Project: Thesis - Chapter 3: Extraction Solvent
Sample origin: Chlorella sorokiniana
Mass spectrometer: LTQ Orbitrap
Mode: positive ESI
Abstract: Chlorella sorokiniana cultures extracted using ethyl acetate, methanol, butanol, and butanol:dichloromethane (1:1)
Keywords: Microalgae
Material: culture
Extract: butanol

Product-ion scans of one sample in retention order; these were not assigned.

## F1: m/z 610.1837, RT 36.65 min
mz	RA
201.7623	87
205.0183	66
205.0946	69
205.1033	304
205.1172	84
268.9774	125
284.0693	184
285.0107	79
329.6930	67
355.0700	748
356.0701	419
357.0662	999
373.2660	66
418.4718	81

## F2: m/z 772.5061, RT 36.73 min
mz	RA
205.0934	164
205.1028	302
284.0701	213
329.6769	81
448.7284	75
469.2774	676
470.2809	999
508.9866	75
543.2938	201
544.2966	398
583.1120	80
646.1647	121
715.6516	81
772.5060	856

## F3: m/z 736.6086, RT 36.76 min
mz	RA
201.7622	81
205.0929	112
205.1024	312
216.7559	58
236.2602	59
241.9918	61
284.0696	160
392.3691	58
465.3578	999
472.4595	92
482.3829	81
547.4729	241
637.4035	61
646.1716	106

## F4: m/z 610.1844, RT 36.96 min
mz	RA
201.7639	28
205.0919	46
205.1009	105
205.1163	31
205.1863	28
268.9785	103
274.2192	26
284.0694	74
285.0105	108
299.0620	38
355.0706	999
371.1006	29
418.4445	25
537.4698	27

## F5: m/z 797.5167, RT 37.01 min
mz	RA
205.0986	192
205.1112	51
284.0704	105
329.6666	51
389.4760	54
495.2929	999
522.4607	50
524.4758	116
525.4789	121
543.2929	399
550.4929	56
551.4928	100
646.1459	66
797.5162	905

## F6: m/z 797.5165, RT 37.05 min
mz	RA
205.0139	53
205.0987	212
205.1102	52
284.0703	114
472.4300	55
495.2935	999
523.4649	83
524.4763	107
525.4777	143
543.2935	375
550.4927	78
551.4946	89
646.1460	65
797.5171	843

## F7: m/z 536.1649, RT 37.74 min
mz	RA
197.9298	69
201.7633	76
205.0850	71
205.0930	110
205.1024	310
205.1876	66
281.0517	105
283.0330	84
284.0702	204
299.0619	914
373.2764	64
448.6953	83
472.4261	67
503.1069	999

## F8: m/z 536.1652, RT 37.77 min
mz	RA
201.7621	109
205.0900	156
205.0987	340
229.0984	69
281.0505	121
284.0696	222
299.0614	945
373.2903	70
380.0954	73
415.0357	104
418.4988	92
466.6571	69
472.4454	127
503.1066	999

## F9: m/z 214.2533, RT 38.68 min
mz	RA
71.0174	70
80.0996	56
109.8854	55
137.1629	61
143.8146	75
147.9160	54
172.1103	53
181.8105	59
201.7650	111
205.0208	96
205.0916	70
205.1058	427
205.1908	71
214.2531	999

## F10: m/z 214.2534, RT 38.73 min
mz	RA
54.9013	55
72.0179	62
92.8847	46
124.0501	47
190.7903	51
201.7641	77
202.1245	51
205.0886	82
205.0973	117
205.1067	326
205.1240	94
214.2531	999

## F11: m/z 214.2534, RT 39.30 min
mz	RA
81.0254	49
87.1096	51
114.0725	51
125.8404	58
126.9163	54
133.8457	49
176.1602	46
191.0914	52
201.7620	80
204.9968	46
205.0887	94
205.0994	354
205.1107	68
214.2530	999

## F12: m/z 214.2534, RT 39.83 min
mz	RA
66.0803	60
107.9190	58
143.8191	74
156.1822	56
158.1990	62
175.8777	65
178.1754	65
183.7759	62
192.1777	57
201.7624	111
205.0106	84
205.0871	102
205.0967	342
214.2529	999
